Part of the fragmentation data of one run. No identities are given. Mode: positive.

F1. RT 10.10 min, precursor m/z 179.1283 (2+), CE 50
67.662	4
69.266	4
70.065	100
84.081	30
86.096	27
87.627	4
130.086	15
147.113	18
147.724	4
168.127	4
170.325	4
174.063	4
228.412	46

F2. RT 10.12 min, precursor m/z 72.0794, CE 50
55.054	100
57.057	15
72.081	92

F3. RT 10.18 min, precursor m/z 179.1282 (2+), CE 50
66.157	2
69.070	3
70.065	100
84.081	35
86.096	23
94.604	3
129.102	8
130.086	19
147.113	15
228.420	4

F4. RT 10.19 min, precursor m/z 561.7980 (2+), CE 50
127.087	29
143.118	41
155.082	23
187.108	42
228.400	81
228.433	100
296.251	16
837.447	20
952.491	19

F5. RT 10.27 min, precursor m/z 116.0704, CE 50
70.065	100
116.071	19

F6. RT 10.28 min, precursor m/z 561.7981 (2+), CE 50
127.087	76
143.118	43
187.107	68
228.403	100
228.433	78
534.217	47
697.418	35
869.056	39
952.473	72

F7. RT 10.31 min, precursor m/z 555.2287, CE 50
70.065	100
75.078	31
134.071	44
228.261	35
380.798	33

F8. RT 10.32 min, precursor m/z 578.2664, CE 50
70.065	90
100.204	13
124.768	13
149.112	12
184.736	14
213.568	14
228.417	100
245.113	27
292.391	13
376.540	14

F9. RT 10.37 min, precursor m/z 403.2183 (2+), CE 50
98.716	12
110.097	29
120.975	12
129.102	27
155.119	60
165.664	12
173.403	11
193.814	13
225.123	17
228.401	97
228.433	100

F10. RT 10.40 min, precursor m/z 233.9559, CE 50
52.071	28
73.028	34
74.024	100
88.039	69
89.047	64
94.053	77
152.992	75
188.145	28
190.135	35

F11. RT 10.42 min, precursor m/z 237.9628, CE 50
77.027	100
84.081	97
92.047	63
93.055	36
104.897	31
156.998	84
218.081	27

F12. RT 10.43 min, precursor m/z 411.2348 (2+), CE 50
87.295	19
109.348	18
127.087	49
155.082	24
187.108	33
196.729	17
228.371	22
228.419	100
368.212	24

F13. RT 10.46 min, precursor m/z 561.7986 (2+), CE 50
127.087	15
133.221	9
143.118	27
163.019	8
175.695	7
187.107	12
228.395	15
228.425	100
952.496	19
1120.286	9

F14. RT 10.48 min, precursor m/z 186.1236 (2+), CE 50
51.374	8
60.056	7
70.065	100
72.081	15
76.691	7
175.120	15
180.511	8
228.427	19

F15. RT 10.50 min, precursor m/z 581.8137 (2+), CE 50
130.484	28
136.107	29
143.082	62
147.619	29
171.076	48
183.151	40
228.395	100
228.452	90
555.290	38
612.308	87
707.234	31
822.439	49

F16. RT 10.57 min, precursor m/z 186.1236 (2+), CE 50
55.054	2
60.055	4
70.065	100
72.081	20
85.040	2
116.070	4
140.144	2
158.093	4
175.119	13
228.417	21
272.051	2
274.187	7
339.826	2

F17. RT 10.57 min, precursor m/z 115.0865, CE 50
45.022	2
70.065	100
94.636	3
115.087	10

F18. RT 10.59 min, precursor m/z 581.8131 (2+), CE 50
127.086	20
143.081	33
155.082	14
171.077	55
183.150	25
228.396	32
228.427	100
349.049	14
425.218	13
555.288	35
612.312	58
992.518	18

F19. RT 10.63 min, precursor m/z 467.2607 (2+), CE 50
100.671	5
110.071	14
155.118	6
156.077	12
180.807	5
228.395	27
228.428	100
453.755	5
453.837	5
866.219	5

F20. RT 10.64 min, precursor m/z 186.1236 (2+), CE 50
55.054	3
60.056	5
70.065	100
72.081	19
116.070	5
142.097	2
158.092	3
175.119	12
228.410	7
274.187	8

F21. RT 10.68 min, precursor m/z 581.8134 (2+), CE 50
122.489	8
143.082	13
228.397	41
228.429	100
612.312	20

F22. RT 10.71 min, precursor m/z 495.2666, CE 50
57.039	41
70.065	100
110.071	53
134.070	40
136.087	84
139.020	40
147.055	81
164.082	81
175.119	70
495.274	48

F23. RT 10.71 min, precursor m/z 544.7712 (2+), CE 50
120.081	31
125.568	13
165.583	14
174.899	12
194.231	15
196.445	13
228.370	26
228.417	100
263.922	14
588.329	15

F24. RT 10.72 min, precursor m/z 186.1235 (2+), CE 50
60.056	5
70.065	100
72.081	18
116.070	5
142.097	2
158.092	3
175.119	13
274.187	11

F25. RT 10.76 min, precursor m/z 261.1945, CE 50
56.049	4
84.081	100
85.084	64
86.096	3
129.102	4
130.087	2
130.106	3
147.113	3
148.116	3
244.173	4

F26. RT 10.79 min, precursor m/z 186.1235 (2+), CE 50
60.056	6
70.065	100
71.068	2
72.081	18
116.070	4
142.097	2
158.092	4
175.119	14
274.187	10

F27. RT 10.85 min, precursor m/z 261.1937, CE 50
56.049	4
84.081	100
85.084	61
86.096	3
129.102	4
130.087	2
130.106	3
147.113	3
148.116	2
244.173	5

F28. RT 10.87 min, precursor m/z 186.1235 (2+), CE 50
55.054	2
60.056	5
70.065	100
71.068	2
72.081	19
116.071	4
142.098	2
158.092	3
175.119	14
228.418	4
257.160	2
274.187	9

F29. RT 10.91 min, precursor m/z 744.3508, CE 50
86.060	90
86.096	51
143.082	47
171.077	100
187.154	29

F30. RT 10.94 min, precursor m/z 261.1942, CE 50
56.049	4
84.081	100
85.084	60
86.096	3
129.102	4
130.106	3
147.113	3
148.117	2
244.173	4

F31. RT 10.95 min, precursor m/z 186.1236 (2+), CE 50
70.065	100
72.081	21
78.200	6
95.044	5
175.119	12
183.284	5
184.310	5
228.418	46
268.321	5
274.187	10
368.067	6

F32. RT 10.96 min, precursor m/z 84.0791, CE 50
41.038	25
56.049	100
84.081	7

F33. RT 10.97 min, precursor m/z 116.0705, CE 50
70.065	100
116.071	18

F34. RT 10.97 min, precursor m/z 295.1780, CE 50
56.049	4
84.081	100
85.084	47
120.081	3
121.084	3
129.102	5
130.087	2
130.106	3
147.113	2

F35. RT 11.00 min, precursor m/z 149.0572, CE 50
56.049	4
57.053	6
84.044	31
85.048	100
102.055	5
103.058	18
131.053	13

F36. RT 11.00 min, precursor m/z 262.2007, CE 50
56.049	5
84.081	100
85.084	53
86.087	13
86.096	3
129.102	3
130.105	2
245.176	4
262.203	2

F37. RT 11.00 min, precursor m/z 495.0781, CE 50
70.065	100
148.061	62
240.020	97
258.029	65

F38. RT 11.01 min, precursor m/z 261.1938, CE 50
56.049	3
84.081	100
85.084	59
86.096	3
129.102	3
130.106	4
131.090	2
147.113	3
148.116	3
244.174	4

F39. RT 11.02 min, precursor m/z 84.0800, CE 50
41.038	24
56.049	100
84.081	30

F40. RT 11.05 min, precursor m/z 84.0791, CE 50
41.038	28
56.049	100
84.081	38

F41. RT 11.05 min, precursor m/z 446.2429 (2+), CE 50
104.053	15
127.087	26
129.102	42
130.068	12
130.086	25
141.103	22
143.081	20
147.113	22
155.081	12
171.076	11
226.119	10
226.156	10
228.394	19
228.425	100
244.166	55
398.209	10
490.981	10
537.274	9
554.307	22
625.341	23
722.402	10
779.423	10

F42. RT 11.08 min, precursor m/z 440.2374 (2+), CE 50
104.676	9
107.571	9
110.071	32
119.459	9
127.086	67
135.712	10
143.081	21
155.082	31
156.077	28
171.076	9
181.059	9
228.417	100
612.312	34
725.386	15

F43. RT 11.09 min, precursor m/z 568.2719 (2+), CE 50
127.087	74
147.076	13
155.082	22
171.076	9
228.417	100
244.130	28
301.151	9
414.201	24
511.254	10

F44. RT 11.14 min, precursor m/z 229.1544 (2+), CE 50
70.065	100
229.154	5

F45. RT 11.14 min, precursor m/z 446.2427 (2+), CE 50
104.053	28
127.086	92
129.102	63
130.069	22
130.086	35
141.102	38
143.081	46
147.112	46
155.081	47
169.097	33
171.077	39
175.090	18
226.155	22
228.429	18
244.166	100
255.145	26
312.166	18
497.286	31
554.304	67
625.343	68
722.398	21
779.415	34

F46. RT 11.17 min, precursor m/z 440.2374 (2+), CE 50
110.071	18
127.087	28
155.082	8
156.077	21
169.835	8
212.943	7
228.417	100
294.548	8
335.543	7
438.291	6
725.392	8
777.748	8

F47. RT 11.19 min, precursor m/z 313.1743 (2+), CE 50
70.065	100
86.097	26
130.050	9
207.736	8
228.424	39
247.689	9
321.642	9
400.230	15

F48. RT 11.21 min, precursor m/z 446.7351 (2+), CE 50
115.086	17
116.071	14
127.086	45
129.103	38
130.087	21
141.102	26
143.082	37
147.113	24
155.082	34
169.098	12
171.076	27
226.118	13
226.157	12
228.412	100
244.166	73
245.164	11
255.146	19
497.282	19
554.303	49
625.340	37
722.392	16
779.414	22

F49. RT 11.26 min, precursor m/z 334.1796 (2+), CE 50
72.081	9
86.060	83
127.087	17
128.281	8
129.830	9
134.370	8
143.082	20
160.558	8
170.569	7
228.418	100
272.522	8
400.232	14
554.302	14

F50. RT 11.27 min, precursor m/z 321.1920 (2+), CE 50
70.065	100
75.744	11
84.081	79
87.361	12
110.071	69
123.088	14
132.522	13
134.307	11
136.510	12
197.810	11
228.384	18
228.401	18
228.431	34
310.552	11
387.362	15

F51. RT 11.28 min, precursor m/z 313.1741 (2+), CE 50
70.065	100
76.907	3
96.900	3
101.071	4
109.689	3
113.425	3
122.225	3
127.087	10
141.102	5
155.082	5
175.119	4
181.737	2
228.422	10
255.145	4
329.196	6
355.819	3
400.229	19
439.544	3
473.854	3

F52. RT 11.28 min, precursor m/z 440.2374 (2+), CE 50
103.637	20
127.086	100
155.082	32
171.077	30
228.412	60
247.861	20
290.485	22
343.909	23
383.028	21
391.666	19
725.393	50

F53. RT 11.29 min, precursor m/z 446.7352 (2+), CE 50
94.499	27
127.087	100
129.103	33
130.087	44
141.103	68
147.112	36
155.081	61
171.076	56
213.902	32
226.120	44
228.403	70
228.432	47
244.165	37
362.382	31
497.282	36
554.306	88
625.349	80
722.392	28
779.415	42

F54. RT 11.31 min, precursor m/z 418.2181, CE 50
70.065	89
84.081	100
86.096	56
110.070	33
196.766	27
207.031	29
237.070	29
288.194	28

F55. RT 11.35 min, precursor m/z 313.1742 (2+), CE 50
70.065	100
83.923	4
94.187	4
115.086	5
127.087	10
129.066	4
141.102	6
155.083	5
160.142	3
175.118	5
205.509	4
228.400	13
228.432	23
255.145	6
298.803	3
329.190	5
400.226	18

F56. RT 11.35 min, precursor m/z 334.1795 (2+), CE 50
72.081	6
84.081	6
86.060	100
94.675	4
116.070	5
127.087	18
141.102	7
143.081	24
155.081	7
158.092	5
171.077	5
175.118	8
212.138	5
228.420	16
249.146	6
255.145	11
329.192	9
400.231	19
497.287	8
528.131	4
554.305	14
555.315	5

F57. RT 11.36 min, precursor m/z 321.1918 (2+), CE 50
70.065	75
70.435	5
83.061	5
84.081	65
88.137	5
110.071	52
112.428	4
120.082	6
217.629	4
228.418	100
276.028	4

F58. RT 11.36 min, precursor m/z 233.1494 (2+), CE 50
56.050	24
70.065	40
72.081	15
74.060	100
86.096	49
95.103	12
96.030	12
104.453	12
116.071	12
132.102	12
221.748	10
228.408	36
269.916	12
274.946	11

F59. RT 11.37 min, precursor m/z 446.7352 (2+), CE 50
111.271	33
119.547	28
127.087	100
141.102	38
143.082	54
147.113	32
155.082	42
169.205	32
171.076	57
228.426	95
255.149	34
497.289	31
554.304	86
625.340	68
722.403	46
779.421	47

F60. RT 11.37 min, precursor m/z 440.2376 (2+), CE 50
93.698	8
119.946	7
127.087	52
155.081	10
171.075	12
175.119	9
178.740	7
198.093	7
228.417	100
725.390	30

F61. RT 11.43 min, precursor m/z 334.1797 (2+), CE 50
70.593	11
72.081	33
86.060	39
228.417	100
287.171	10
327.933	10
382.186	11
456.555	11
616.795	10

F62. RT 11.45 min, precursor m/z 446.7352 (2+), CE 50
94.393	17
113.135	18
113.621	19
127.087	30
228.409	100
537.981	20
554.298	24
625.343	32
763.337	23

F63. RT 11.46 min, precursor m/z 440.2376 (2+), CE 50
102.055	4
103.992	5
118.719	4
127.087	38
130.050	6
136.076	40
140.064	5
143.082	15
171.076	11
228.417	100
363.202	5
378.022	5
725.388	26

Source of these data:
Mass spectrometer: Thermo Orbitrap Exploris 240
Sample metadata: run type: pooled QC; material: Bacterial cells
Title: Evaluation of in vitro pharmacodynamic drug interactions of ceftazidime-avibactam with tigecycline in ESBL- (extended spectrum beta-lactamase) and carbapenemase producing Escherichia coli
